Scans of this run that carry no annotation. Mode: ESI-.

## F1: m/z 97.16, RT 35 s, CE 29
s over 30%: 52.93.

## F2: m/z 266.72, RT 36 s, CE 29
s over 30%: 132.77.

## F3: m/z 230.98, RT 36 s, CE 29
s over 30%: 96.69. w up to 10%: 132.84.

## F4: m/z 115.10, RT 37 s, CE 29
s over 30%: 114.79. w up to 10%: 70.89.

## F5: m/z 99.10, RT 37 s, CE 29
s over 30%: 98.87. w up to 10%: 54.88.

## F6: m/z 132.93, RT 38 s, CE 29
s over 30%: 132.83. m 10 to 30%: 114.89. w up to 10%: 86.99 87.92.

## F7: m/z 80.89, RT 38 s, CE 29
s over 30%: 80.72.

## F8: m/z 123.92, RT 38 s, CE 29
s over 30%: 61.69 79.61. m 10 to 30%: 123.79.

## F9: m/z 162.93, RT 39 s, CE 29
s over 30%: 61.71 117.73 162.78. w up to 10%: 118.78.

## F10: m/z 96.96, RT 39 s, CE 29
s over 30%: 96.70. w up to 10%: 52.66.

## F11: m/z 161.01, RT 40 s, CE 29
s over 30%: 116.76.

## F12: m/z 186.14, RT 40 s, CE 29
s over 30%: 123.92 146.90 148.00 166.84 167.98. m 10 to 30%: 90.85 91.80 92.83 115.88 116.98 121.85 122.81 149.04 165.79.

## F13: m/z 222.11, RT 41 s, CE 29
s over 30%: 186.00. m 10 to 30%: 184.77. w up to 10%: 123.75 166.97 167.97.

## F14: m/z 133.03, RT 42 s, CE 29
s over 30%: 132.81. m 10 to 30%: 114.93. w up to 10%: 70.88 86.88 87.89.

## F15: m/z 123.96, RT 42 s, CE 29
s over 30%: 61.81 79.85. m 10 to 30%: 79.20 123.82. w up to 10%: 91.98 103.93 104.80.

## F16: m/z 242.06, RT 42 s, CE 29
s over 30%: 156.87 184.96 197.00 198.85 210.88 215.06 222.92 223.93 224.99. m 10 to 30%: 157.73 158.86 182.87 197.96 213.02.

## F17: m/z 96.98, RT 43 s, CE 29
s over 30%: 96.71. w up to 10%: 52.68.

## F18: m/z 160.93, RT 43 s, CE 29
s over 30%: 116.74. w up to 10%: 160.88.

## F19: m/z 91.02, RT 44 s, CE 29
s over 30%: 90.76. w up to 10%: 59.91 72.05 88.88.

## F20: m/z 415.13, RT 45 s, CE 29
s over 30%: 142.82 160.91 178.80 234.95 253.08 287.01 305.13. m 10 to 30%: 124.74 220.95 262.96 323.03 397.22. w up to 10%: 130.91 184.92.

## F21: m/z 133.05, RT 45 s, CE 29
s over 30%: 114.80 132.85. w up to 10%: 70.88 86.78.

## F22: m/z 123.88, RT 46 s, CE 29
s over 30%: 61.71 79.63. w up to 10%: 78.63 123.88.

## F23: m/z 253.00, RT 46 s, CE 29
s over 30%: 160.86 178.87. m 10 to 30%: 88.92 100.80 112.80 118.91 142.87. w up to 10%: 84.67 86.84 124.81 130.84 148.77 162.07.

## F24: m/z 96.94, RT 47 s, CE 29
s over 30%: 96.71. w up to 10%: 52.75.

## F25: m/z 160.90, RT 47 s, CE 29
s over 30%: 116.76.

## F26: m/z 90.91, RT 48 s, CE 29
s over 30%: 90.78. w up to 10%: 59.01 59.94.

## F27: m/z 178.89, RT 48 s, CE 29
s over 30%: 134.79 160.87. m 10 to 30%: 88.88 118.91 142.82. w up to 10%: 86.84 106.61 112.93 130.94 148.85.

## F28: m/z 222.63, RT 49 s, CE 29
s over 30%: 178.73. m 10 to 30%: 204.72 208.88 222.95. w up to 10%: 121.78 159.91 176.91 185.93 200.06 222.33.

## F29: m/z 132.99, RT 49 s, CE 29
s over 30%: 114.81 132.75. w up to 10%: 88.88.

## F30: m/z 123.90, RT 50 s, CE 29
s over 30%: 61.58 79.55. w up to 10%: 104.82 123.76.

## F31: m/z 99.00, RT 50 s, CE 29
s over 30%: 98.84. w up to 10%: 54.72.

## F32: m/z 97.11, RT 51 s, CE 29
s over 30%: 52.79.

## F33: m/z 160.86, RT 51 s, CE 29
s over 30%: 116.77. w up to 10%: 130.81.

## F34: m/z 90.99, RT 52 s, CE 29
s over 30%: 90.82. w up to 10%: 58.90 70.90.

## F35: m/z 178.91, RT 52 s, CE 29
s over 30%: 134.70. m 10 to 30%: 142.94 160.86. w up to 10%: 88.81 118.86 130.90.

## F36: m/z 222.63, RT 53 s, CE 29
s over 30%: 178.90. m 10 to 30%: 178.29 205.06 208.96 222.92. w up to 10%: 121.87 185.96 199.96 204.28 222.29.

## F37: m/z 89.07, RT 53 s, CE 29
s over 30%: 88.67.

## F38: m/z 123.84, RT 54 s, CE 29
s over 30%: 61.68 79.73. m 10 to 30%: 78.84 123.93. w up to 10%: 104.94.

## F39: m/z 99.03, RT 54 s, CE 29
s over 30%: 98.74. w up to 10%: 54.59.

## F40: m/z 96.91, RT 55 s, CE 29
s over 30%: 96.62. w up to 10%: 52.82.

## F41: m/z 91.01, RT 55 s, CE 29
s over 30%: 90.79. w up to 10%: 70.95 72.97.

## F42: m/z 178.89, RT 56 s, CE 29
s over 30%: 134.64. m 10 to 30%: 160.88. w up to 10%: 88.90 118.89 142.98.

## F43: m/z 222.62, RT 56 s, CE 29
s over 30%: 178.86. m 10 to 30%: 178.22 204.91 208.96 222.86. w up to 10%: 159.87 176.83 186.09 187.22 199.79 200.49 204.13 210.20 217.35.

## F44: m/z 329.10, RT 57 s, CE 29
s over 30%: 166.91.

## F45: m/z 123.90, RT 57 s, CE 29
s over 30%: 61.64 79.86. m 10 to 30%: 79.24 123.91. w up to 10%: 104.84.

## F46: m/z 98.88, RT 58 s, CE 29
s over 30%: 98.77. w up to 10%: 54.66.

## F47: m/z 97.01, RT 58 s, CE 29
s over 30%: 96.67. w up to 10%: 52.75.

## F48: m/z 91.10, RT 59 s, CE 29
s over 30%: 72.88.

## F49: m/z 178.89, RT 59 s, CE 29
s over 30%: 134.65. m 10 to 30%: 160.98. w up to 10%: 88.67 118.84 142.83.

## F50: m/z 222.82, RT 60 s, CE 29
s over 30%: 160.95 178.68. w up to 10%: 100.81 112.75 143.02 176.92 180.95 204.90 208.90 209.82 222.94.

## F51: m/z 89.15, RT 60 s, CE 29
s over 30%: 88.73.

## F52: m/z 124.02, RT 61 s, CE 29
s over 30%: 61.66 79.62. m 10 to 30%: 123.78. w up to 10%: 78.30 103.99 104.81.

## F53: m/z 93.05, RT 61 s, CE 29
s over 30%: 92.80. w up to 10%: 58.91 73.04 73.93.

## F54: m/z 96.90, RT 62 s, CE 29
s over 30%: 96.71. w up to 10%: 52.73.

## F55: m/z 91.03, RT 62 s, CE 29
s over 30%: 90.79. w up to 10%: 89.86.

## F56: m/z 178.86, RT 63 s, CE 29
s over 30%: 134.84. m 10 to 30%: 160.89. w up to 10%: 88.72 90.85 118.83 130.81 142.86.

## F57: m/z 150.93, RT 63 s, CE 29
s over 30%: 150.87. w up to 10%: 99.81 130.84 132.92.

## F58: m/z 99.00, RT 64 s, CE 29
s over 30%: 54.76.

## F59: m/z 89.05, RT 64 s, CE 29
s over 30%: 88.71. w up to 10%: 87.89.

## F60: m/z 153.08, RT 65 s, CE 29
s over 30%: 51.80 152.97. m 10 to 30%: 50.70 99.71 100.92. w up to 10%: 107.90 108.83 123.97 132.92 133.98 134.81.

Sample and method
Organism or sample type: Nicotiana tabacum
Run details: material: leaf; strain: White Burley; method: LC-MS negative ion mode, Thermo LTQ
Study: M-CMV infected Nicotiana tabacum
